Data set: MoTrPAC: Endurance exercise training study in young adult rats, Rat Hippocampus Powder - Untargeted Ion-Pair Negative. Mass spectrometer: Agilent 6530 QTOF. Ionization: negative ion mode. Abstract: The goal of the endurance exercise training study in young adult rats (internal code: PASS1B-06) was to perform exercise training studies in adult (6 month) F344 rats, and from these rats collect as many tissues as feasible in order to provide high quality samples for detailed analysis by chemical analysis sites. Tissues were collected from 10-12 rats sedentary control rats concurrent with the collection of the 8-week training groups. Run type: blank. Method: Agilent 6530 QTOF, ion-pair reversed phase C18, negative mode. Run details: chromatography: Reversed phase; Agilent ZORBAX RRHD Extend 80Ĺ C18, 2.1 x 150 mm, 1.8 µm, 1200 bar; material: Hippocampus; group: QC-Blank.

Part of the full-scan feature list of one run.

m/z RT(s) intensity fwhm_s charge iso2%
594.936 8 8.6e2 5 - -
568.925 9 9.5e2 6 - -
634.891 11 1.1e3 7 - -
638.965 11 9.3e2 12 - -
394.961 11 6.8e2 8 - -
606.913 11 6.7e2 7 - -
804.953 13 7.5e2 11 - -
694.917 14 9.8e2 7 - -
412.932 14 8.2e2 36 - -
362.292 15 9.7e2 8 - -
640.956 15 9.1e2 16 - -
816.924 15 8.4e2 17 - -
834.911 15 7.4e2 8 - -
624.874 15 7.1e2 14 - -
612.921 16 8.6e2 7 - -
574.951 17 1.7e3 29 - -
608.906 17 1.0e3 23 - -
634.883 18 1.2e3 18 - -
578.934 18 1.1e3 6 - -
602.974 18 9.6e2 8 - -
594.943 18 7.4e2 9 - -
466.887 18 6.8e2 10 - -
734.913 19 1.2e3 11 - -
654.943 19 7.0e2 10 - -
544.873 20 6.7e2 9 - -
652.918 21 1.2e3 14 - -
732.927 21 1.2e3 11 - -
143.991 21 8.8e2 34 - -
399.322 21 8.7e2 13 - -
119.037 22 1.3e3 5 - -
545.013 22 8.2e2 6 - -
680.960 23 1.5e3 27 - -
127.001 23 6.9e2 20 - -
155.072 23 6.7e2 7 - -
517.957 24 9.9e2 20 - -
100.933 24 9.2e2 14 - -
339.300 24 6.7e2 5 - -
644.989 25 7.6e2 19 - -
612.908 26 9.9e2 12 - -
387.026 26 9.1e2 15 - -
